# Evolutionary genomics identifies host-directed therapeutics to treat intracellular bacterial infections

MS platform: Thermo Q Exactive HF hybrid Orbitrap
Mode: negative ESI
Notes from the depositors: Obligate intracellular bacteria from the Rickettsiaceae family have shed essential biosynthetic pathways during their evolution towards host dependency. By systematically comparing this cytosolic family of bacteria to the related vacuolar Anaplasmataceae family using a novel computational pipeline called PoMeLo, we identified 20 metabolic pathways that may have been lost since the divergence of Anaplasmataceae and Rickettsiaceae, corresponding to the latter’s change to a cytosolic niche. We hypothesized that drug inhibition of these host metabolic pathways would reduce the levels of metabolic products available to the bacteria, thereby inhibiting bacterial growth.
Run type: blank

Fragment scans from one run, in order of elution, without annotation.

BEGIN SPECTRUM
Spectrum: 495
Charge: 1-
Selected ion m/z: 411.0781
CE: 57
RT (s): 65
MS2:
79.9573 (98); 96.9600 (1000); 265.1477 (935); 367.0869 (40)
END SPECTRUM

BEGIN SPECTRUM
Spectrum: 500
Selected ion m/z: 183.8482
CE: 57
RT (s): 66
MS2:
57.9755 (1000); 183.8483 (270)
END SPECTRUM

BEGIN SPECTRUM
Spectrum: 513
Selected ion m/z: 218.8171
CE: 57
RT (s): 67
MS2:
160.8420 (1000); 218.8175 (111)
END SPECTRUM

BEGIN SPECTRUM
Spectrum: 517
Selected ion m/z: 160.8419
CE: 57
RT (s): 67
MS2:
55.0118 (6); 58.9496 (5); 69.9849 (5); 91.8700 (5);
110.0508 (6); 160.8421 (1000)
END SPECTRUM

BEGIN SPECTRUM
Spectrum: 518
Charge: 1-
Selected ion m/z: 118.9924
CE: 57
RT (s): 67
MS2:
52.2827 (303); 53.7766 (332); 68.9956 (389); 106.9075 (313);
117.3837 (294); 118.9923 (1000)
END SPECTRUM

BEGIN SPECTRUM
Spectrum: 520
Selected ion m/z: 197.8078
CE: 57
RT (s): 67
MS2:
61.9882 (53); 153.9002 (44); 160.8421 (409); 162.8391 (1000);
197.8079 (797)
END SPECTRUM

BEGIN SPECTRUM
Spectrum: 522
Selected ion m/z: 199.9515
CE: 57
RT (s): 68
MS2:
79.9573 (133); 119.9946 (1000); 124.0073 (115); 162.8392 (299);
164.8361 (284); 199.9512 (57)
END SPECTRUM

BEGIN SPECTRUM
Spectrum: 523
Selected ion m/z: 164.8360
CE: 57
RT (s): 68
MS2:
57.9755 (32); 58.9556 (19); 112.0754 (17); 164.8360 (1000)
END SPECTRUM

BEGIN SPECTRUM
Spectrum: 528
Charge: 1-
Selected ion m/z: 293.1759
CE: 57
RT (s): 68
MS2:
96.9600 (138); 148.0532 (265); 177.0926 (71); 205.1236 (92);
220.1464 (342); 221.1546 (1000); 236.1054 (780); 293.1765 (326)
END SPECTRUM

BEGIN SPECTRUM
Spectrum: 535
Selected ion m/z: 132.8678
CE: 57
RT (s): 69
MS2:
73.8517 (14); 73.8769 (14); 82.6398 (14); 97.4204 (17);
132.8678 (1000)
END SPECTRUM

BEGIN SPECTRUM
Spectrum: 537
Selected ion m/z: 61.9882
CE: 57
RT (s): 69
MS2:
61.9883 (1000)
END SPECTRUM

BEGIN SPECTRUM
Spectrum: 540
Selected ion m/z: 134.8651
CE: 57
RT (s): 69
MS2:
54.9935 (12); 108.9361 (14); 134.8653 (1000)
END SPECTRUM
